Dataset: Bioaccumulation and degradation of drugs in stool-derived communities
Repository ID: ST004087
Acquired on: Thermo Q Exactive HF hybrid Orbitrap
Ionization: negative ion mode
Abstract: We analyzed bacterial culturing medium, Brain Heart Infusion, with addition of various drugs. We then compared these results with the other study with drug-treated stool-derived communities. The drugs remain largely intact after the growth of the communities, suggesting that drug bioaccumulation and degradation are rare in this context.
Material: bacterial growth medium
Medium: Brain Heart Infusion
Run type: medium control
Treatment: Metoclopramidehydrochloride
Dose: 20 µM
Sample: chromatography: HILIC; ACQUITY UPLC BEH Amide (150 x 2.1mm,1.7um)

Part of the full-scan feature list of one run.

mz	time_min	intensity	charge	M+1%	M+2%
257.151	2.20	2.0e5	-	-	-
277.086	2.20	1.4e6	-	-	-
188.015	2.20	1.4e6	-	-	-
350.185	2.20	1.3e6	1	16	44
227.049	2.20	1.2e6	-	-	-
259.049	2.20	1.0e6	-	-	-
380.196	2.20	9.0e5	-	-	-
360.134	2.20	5.2e5	-	-	-
98.798	2.20	5.1e5	-	-	-
412.173	2.20	4.5e5	-	-	-
221.024	2.20	4.4e5	-	-	-
151.060	2.20	4.4e5	-	-	-
426.236	2.20	4.3e5	-	-	-
330.167	2.20	4.0e5	-	-	-
98.800	2.20	4.0e5	-	-	-
221.903	2.20	3.6e5	-	-	-
196.811	2.20	3.5e5	-	-	-
353.147	2.20	3.4e5	-	-	-
315.156	2.20	3.1e5	-	-	-
239.044	2.20	3.1e5	-	-	-
192.033	2.20	3.0e5	-	-	-
473.254	2.20	2.8e5	-	-	-
382.193	2.20	2.8e5	-	-	-
333.131	2.20	2.7e5	-	-	-
394.158	2.20	2.5e5	-	-	-
348.193	2.20	2.5e5	-	-	-
164.796	2.20	2.5e5	-	-	-
232.119	2.20	2.5e5	-	-	-
284.114	2.20	2.4e5	-	-	-
308.102	2.20	2.4e5	-	-	-
505.194	2.20	2.3e5	-	-	-
134.865	2.20	2.2e5	-	-	-
197.056	2.20	2.1e5	-	-	-
301.070	2.20	2.1e5	-	-	-
250.039	2.20	2.1e5	-	-	-
386.194	2.20	2.0e5	-	-	-
295.052	2.20	1.9e5	-	-	-
475.255	2.20	1.6e5	-	-	-
498.258	2.20	1.6e5	-	-	-
462.213	2.20	1.4e5	-	-	-
153.868	2.21	1.4e6	-	-	-
256.119	2.21	1.4e6	1	12	-
402.118	2.21	1.4e6	-	-	-
356.129	2.21	1.3e6	1	23	-
392.106	2.21	1.3e6	1	16	40
180.066	2.21	1.3e6	-	-	-
302.151	2.21	1.2e6	1	24	-
80.974	2.21	1.2e6	-	-	-
463.197	2.21	1.0e6	-	-	-
193.815	2.21	9.8e5	-	-	-
592.291	2.21	8.5e5	-	-	-
266.092	2.21	8.4e5	-	-	-
230.114	2.21	8.0e5	-	-	-
127.025	2.21	7.5e5	-	-	-
197.012	2.21	6.8e5	-	-	-
545.283	2.21	6.6e5	1	39	-
324.156	2.21	6.4e5	-	-	-
92.927	2.21	6.4e5	-	-	-
116.017	2.21	6.3e5	-	-	-
344.219	2.21	5.9e5	-	-	-
230.067	2.21	5.7e5	-	-	-
234.044	2.21	5.6e5	-	-	-
338.128	2.21	5.5e5	-	-	-
94.924	2.21	5.2e5	-	-	-
166.017	2.21	5.1e5	-	-	-
338.139	2.21	4.8e5	-	-	-
259.130	2.21	4.4e5	-	-	-
292.096	2.21	4.2e5	-	-	-
465.193	2.21	3.9e5	-	-	-
272.125	2.21	3.8e5	-	-	-
407.113	2.21	3.7e5	-	-	-
214.072	2.21	3.7e5	-	-	-
261.046	2.21	3.4e5	-	-	-
201.088	2.21	3.2e5	-	-	-
451.139	2.21	3.0e5	-	-	-
320.125	2.21	3.0e5	-	-	-
188.092	2.21	2.9e5	-	-	-
413.204	2.21	2.9e5	-	-	-
435.238	2.21	2.9e5	-	-	-
157.862	2.21	2.8e5	-	-	-
164.874	2.21	2.6e5	-	-	-
359.147	2.21	2.5e5	-	-	-
594.289	2.21	2.5e5	-	-	-
289.141	2.21	2.5e5	-	-	-
293.091	2.21	2.5e5	-	-	-
302.066	2.21	2.4e5	-	-	-
268.088	2.21	2.2e5	-	-	-
246.044	2.21	2.1e5	-	-	-
83.529	2.21	2.1e5	-	-	-
285.000	2.21	2.1e5	-	-	-
241.083	2.21	2.0e5	-	-	-
301.141	2.21	2.0e5	-	-	-
168.832	2.21	2.0e5	-	-	-
170.833	2.21	1.9e5	-	-	-
362.130	2.21	1.7e5	-	-	-
83.530	2.21	1.6e5	-	-	-
363.121	2.21	1.6e5	-	-	-
718.368	2.21	1.5e5	-	-	-
66.283	2.21	1.5e5	-	-	-
353.112	2.21	1.4e5	-	-	-
185.031	2.21	1.4e5	-	-	-
415.163	2.21	1.4e5	-	-	-
208.934	2.22	1.5e6	-	-	-
177.040	2.22	1.1e6	-	-	-
427.220	2.22	9.7e5	1	20	-
155.865	2.22	9.0e5	-	-	-
687.421	2.22	8.1e5	1	30	-
210.931	2.22	6.3e5	-	-	-
132.946	2.22	5.1e5	-	-	-
183.015	2.22	4.5e5	-	-	-
227.033	2.22	4.5e5	-	-	-
159.845	2.22	4.5e5	-	-	-
602.331	2.22	4.2e5	-	-	-
482.298	2.22	3.8e5	-	-	-
255.035	2.22	3.2e5	-	-	-
469.230	2.22	2.8e5	-	-	-
269.037	2.22	2.5e5	-	-	-
78.958	2.22	1.8e5	-	-	-
256.059	2.22	1.8e5	-	-	-
384.169	2.22	1.8e5	-	-	-
320.135	2.22	1.8e5	-	-	-
254.151	2.22	1.7e5	-	-	-
156.865	2.22	1.6e5	-	-	-
74.536	2.22	1.5e5	-	-	-
213.088	2.22	1.5e5	-	-	-
551.284	2.22	1.5e5	-	-	-
74.535	2.22	1.3e5	-	-	-
168.836	2.22	1.3e5	-	-	-
564.260	2.22	1.4e6	1	30	39
417.218	2.22	8.4e5	1	19	-
453.195	2.22	7.2e5	1	22	-
230.153	2.22	4.3e5	-	-	-
185.165	2.22	4.2e5	-	-	-
557.332	2.22	4.0e5	-	-	-
651.326	2.22	2.9e5	1	59	-
285.076	2.22	2.5e5	-	-	-
236.929	2.22	2.1e5	-	-	-
290.139	2.23	8.6e5	-	-	-
136.891	2.23	8.5e5	-	-	-
372.144	2.23	5.0e5	-	-	-
326.115	2.23	4.6e5	-	-	-
174.946	2.23	3.4e5	-	-	-
261.055	2.23	3.3e5	-	-	-
328.113	2.23	2.9e5	-	-	-
274.141	2.23	2.6e5	-	-	-
270.146	2.23	2.4e5	-	-	-
285.146	2.23	2.3e5	-	-	-
264.099	2.23	2.1e5	-	-	-
252.942	2.23	1.7e5	-	-	-
172.957	2.23	1.6e5	-	-	-
132.899	2.23	1.4e5	-	-	-
70.945	2.24	9.1e5	-	-	-
72.942	2.24	6.5e5	-	-	-
142.972	2.24	6.0e5	-	-	-
140.975	2.24	5.9e5	-	-	-
368.102	2.24	5.8e5	-	-	-
332.126	2.24	5.4e5	-	-	-
327.135	2.24	4.6e5	-	-	-
87.972	2.24	4.2e5	-	-	-
193.979	2.24	3.5e5	-	-	-
195.976	2.24	3.3e5	-	-	-
89.969	2.24	3.3e5	-	-	-
363.111	2.24	2.7e5	-	-	-
197.973	2.24	2.1e5	-	-	-
301.983	2.24	1.9e5	-	-	-
123.949	2.24	1.7e5	-	-	-
82.971	2.25	1.2e6	-	-	-
329.127	2.25	1.0e6	1	20	38
215.082	2.25	4.1e5	-	-	-
135.894	2.25	2.8e5	-	-	-
154.868	2.25	1.6e5	-	-	-
193.090	2.25	1.5e5	-	-	-
200.067	2.26	8.4e5	-	-	-
328.094	2.26	7.8e5	-	-	-
221.024	2.26	7.5e5	-	-	-
362.186	2.26	6.7e5	-	-	-
238.041	2.26	6.4e5	-	-	-
429.182	2.26	6.1e5	-	-	-
334.178	2.26	5.5e5	-	-	-
170.056	2.26	5.4e5	-	-	-
373.177	2.26	4.5e5	-	-	-
488.262	2.26	4.4e5	-	-	-
330.167	2.26	3.8e5	-	-	-
228.037	2.26	3.6e5	-	-	-
290.104	2.26	3.4e5	-	-	-
212.056	2.26	2.8e5	-	-	-
319.094	2.26	2.8e5	-	-	-
265.083	2.26	2.7e5	-	-	-
279.099	2.26	2.5e5	-	-	-
146.045	2.26	1.9e5	-	-	-
373.189	2.26	1.3e5	-	-	-
102.019	2.26	1.3e5	-	-	-
245.114	2.27	1.5e6	-	-	-
207.836	2.27	1.4e6	-	-	-
205.839	2.27	1.4e6	-	-	-
259.816	2.27	1.3e6	-	-	-
252.057	2.27	1.2e6	-	-	-
217.030	2.27	1.1e6	-	-	-
368.087	2.27	9.4e5	-	-	-
231.098	2.27	8.9e5	-	-	-
366.180	2.27	8.4e5	-	-	-
300.157	2.27	7.1e5	-	-	-
247.049	2.27	7.0e5	-	-	-
527.191	2.27	6.8e5	-	-	-
407.152	2.27	6.5e5	-	-	-
370.154	2.27	6.4e5	-	-	-
423.181	2.27	5.9e5	-	-	-
167.001	2.27	5.9e5	-	-	-
316.151	2.27	5.3e5	-	-	-
152.002	2.27	4.8e5	-	-	-
231.931	2.27	4.8e5	-	-	-
462.246	2.27	4.4e5	-	-	-
428.189	2.27	4.2e5	-	-	-
254.067	2.27	4.2e5	-	-	-
495.206	2.27	3.9e5	-	-	-
159.029	2.27	3.9e5	-	-	-
483.246	2.27	3.7e5	-	-	-
322.118	2.27	3.6e5	-	-	-
257.114	2.27	3.6e5	-	-	-
245.078	2.27	3.3e5	-	-	-
247.076	2.27	3.2e5	-	-	-
449.181	2.27	3.1e5	-	-	-
425.193	2.27	3.1e5	-	-	-
352.128	2.27	3.1e5	-	-	-
309.109	2.27	3.0e5	-	-	-
112.040	2.27	3.0e5	-	-	-
183.082	2.27	2.9e5	-	-	-
132.867	2.27	2.7e5	-	-	-
368.177	2.27	2.6e5	-	-	-
491.215	2.27	2.5e5	-	-	-
433.223	2.27	2.4e5	-	-	-
451.178	2.27	2.3e5	-	-	-
222.088	2.27	1.9e5	-	-	-
479.265	2.27	1.9e5	-	-	-
443.288	2.27	1.7e5	-	-	-
247.040	2.27	1.6e5	-	-	-
275.125	2.27	1.6e5	-	-	-
241.119	2.27	1.6e5	-	-	-
271.178	2.27	1.5e5	-	-	-
132.029	2.27	1.5e5	-	-	-
301.151	2.27	1.3e5	-	-	-
139.025	2.27	1.3e5	-	-	-
225.088	2.27	1.3e5	-	-	-
117.018	2.27	1.3e6	-	-	-
182.031	2.27	1.3e6	-	-	-
421.204	2.27	8.5e5	-	-	-
215.067	2.27	7.4e5	-	-	-
466.231	2.27	5.2e5	-	-	-
442.231	2.27	5.0e5	-	-	-
144.066	2.27	2.7e5	-	-	-
360.178	2.27	2.1e5	-	-	-
186.077	2.27	1.4e5	-	-	-
314.209	2.28	1.5e6	-	-	-
68.995	2.28	8.2e5	-	-	-
293.139	2.28	5.5e5	-	-	-
332.165	2.28	4.3e5	-	-	-
95.807	2.28	4.0e5	-	-	-
95.809	2.28	2.9e5	-	-	-
415.202	2.28	2.0e5	-	-	-
105.018	2.28	1.7e5	-	-	-
144.991	2.28	1.4e5	-	-	-
406.118	2.29	1.4e6	-	-	-
238.004	2.29	8.7e5	-	-	-
316.140	2.29	8.0e5	-	-	-
279.013	2.29	7.7e5	-	-	-
344.135	2.29	6.9e5	-	-	-
379.162	2.29	6.3e5	-	-	-
407.173	2.29	6.0e5	-	-	-
165.068	2.29	5.5e5	-	-	-
120.927	2.29	5.2e5	-	-	-
210.077	2.29	5.0e5	-	-	-
551.321	2.29	4.7e5	-	-	-
208.114	2.29	3.9e5	-	-	-
116.050	2.29	3.2e5	-	-	-
240.001	2.29	2.8e5	-	-	-
249.088	2.29	2.4e5	-	-	-
236.104	2.29	2.0e5	-	-	-
321.966	2.29	1.9e5	-	-	-
72.008	2.29	1.7e5	-	-	-
456.238	2.29	1.5e5	-	-	-
310.002	2.29	1.4e5	-	-	-
371.006	2.29	1.5e6	1	16	-
118.930	2.29	1.4e6	-	-	-
467.192	2.29	1.2e6	1	20	-
417.226	2.29	1.1e6	-	-	-
184.072	2.29	7.1e5	-	-	-
241.038	2.29	4.8e5	-	-	-
451.068	2.29	3.4e5	-	-	-
196.072	2.29	3.0e5	-	-	-
405.927	2.29	2.6e5	-	-	-
62.008	2.29	1.9e5	-	-	-
325.000	2.29	1.9e5	-	-	-
62.009	2.29	1.8e5	-	-	-
369.105	2.29	1.6e5	-	-	-
551.153	2.29	1.6e5	-	-	-
291.146	2.30	1.5e6	1	12	-
499.918	2.30	6.2e5	-	-	-
397.246	2.30	6.0e5	1	29	-
242.078	2.30	5.1e5	-	-	-
417.954	2.30	4.9e5	-	-	-
454.967	2.30	4.6e5	-	-	-
238.131	2.30	3.5e5	-	-	-
303.168	2.30	3.1e5	-	-	-
333.993	2.30	3.1e5	-	-	-
535.030	2.30	3.0e5	-	-	-
257.162	2.30	3.0e5	-	-	-
538.928	2.30	2.9e5	-	-	-
501.916	2.30	2.4e5	-	-	-
342.178	2.30	2.3e5	-	-	-
543.190	2.30	1.9e5	-	-	-
384.154	2.30	1.5e5	-	-	-
300.135	2.30	1.3e5	-	-	-
431.230	2.31	4.3e5	1	25	-
583.879	2.31	3.8e5	-	-	-
333.122	2.31	3.8e5	-	-	-
288.084	2.31	3.4e5	-	-	-
410.170	2.31	3.0e5	-	-	-
211.062	2.31	2.1e5	-	-	-
288.851	2.31	1.7e5	-	-	-
257.068	2.31	1.7e5	-	-	-
372.812	2.31	1.5e5	-	-	-
363.179	2.32	9.6e5	1	17	-
409.184	2.32	5.1e5	1	14	-
337.152	2.32	3.1e5	-	-	-
370.815	2.32	2.8e5	-	-	-
153.032	2.32	1.6e5	-	-	-
800.652	2.32	1.5e5	-	-	-
540.736	2.32	1.3e5	-	-	-
464.805	2.32	1.5e6	-	-	-
548.767	2.32	1.0e6	1	12	42
291.099	2.32	8.4e5	-	-	-
381.972	2.32	7.3e5	-	-	-
247.112	2.32	6.6e5	-	-	-
466.803	2.32	5.9e5	-	-	-
632.729	2.32	5.8e5	-	-	-
298.010	2.32	5.5e5	-	-	-
425.205	2.32	4.9e5	1	29	-
465.933	2.32	4.2e5	-	-	-
549.895	2.32	3.0e5	-	-	-
716.690	2.32	2.9e5	-	-	-
634.727	2.32	2.8e5	-	-	-
128.965	2.32	2.4e5	-	-	-
454.777	2.32	2.3e5	-	-	-
633.857	2.32	2.3e5	-	-	-
718.689	2.32	1.8e5	-	-	-
345.086	2.32	1.8e5	-	-	-
383.969	2.32	1.8e5	-	-	-
717.818	2.32	1.6e5	-	-	-
538.738	2.32	1.5e5	-	-	-
375.060	2.32	1.5e5	-	-	-
456.774	2.32	1.3e5	-	-	-
299.138	2.33	1.1e6	-	-	-
200.067	2.33	4.5e5	-	-	-
224.115	2.33	2.6e5	-	-	-
170.057	2.33	2.6e5	-	-	-
439.220	2.33	2.1e5	-	-	-
262.128	2.33	1.9e5	-	-	-
211.082	2.33	1.7e5	-	-	-
176.092	2.33	1.7e5	-	-	-
197.066	2.34	7.1e5	-	-	-
243.062	2.34	5.6e5	-	-	-
429.218	2.34	4.0e5	1	24	-
318.157	2.34	1.0e6	-	-	-
310.151	2.34	8.5e5	-	-	-
332.165	2.34	5.4e5	1	14	-
364.163	2.34	3.3e5	-	-	-
468.148	2.34	2.8e5	-	-	-
196.947	2.34	2.4e5	-	-	-
311.102	2.35	1.1e6	1	11	7
293.151	2.35	6.3e5	1	18	-
333.178	2.35	5.1e5	-	-	-
287.173	2.35	4.6e5	-	-	-
237.099	2.36	3.1e5	-	-	-
395.063	2.36	1.7e5	-	-	-
68.995	2.37	8.1e5	-	-	-
210.124	2.37	5.6e5	-	-	-
357.215	2.37	5.4e5	1	24	-
185.045	2.37	4.6e5	-	-	-
362.175	2.37	3.3e5	-	-	-
389.194	2.37	2.3e5	-	-	-
263.117	2.37	2.2e5	-	-	-
228.137	2.37	1.9e5	-	-	-
183.150	2.37	1.3e5	-	-	-
265.989	2.37	9.0e5	-	-	-
229.083	2.37	8.0e5	-	-	-
360.131	2.37	6.8e5	1	23	18
210.088	2.37	5.3e5	-	-	-
364.188	2.37	5.0e5	1	14	-
448.230	2.37	4.6e5	1	20	-
361.107	2.37	4.2e5	-	-	-
491.194	2.37	4.1e5	-	-	-
334.178	2.37	3.3e5	-	-	-
194.012	2.37	3.1e5	-	-	-
267.986	2.37	2.7e5	-	-	-
385.246	2.37	2.3e5	-	-	-
454.267	2.37	2.3e5	-	-	-
338.167	2.37	2.0e5	-	-	-
415.256	2.37	2.0e5	-	-	-
477.284	2.37	1.9e5	-	-	-
183.041	2.37	1.8e5	-	-	-
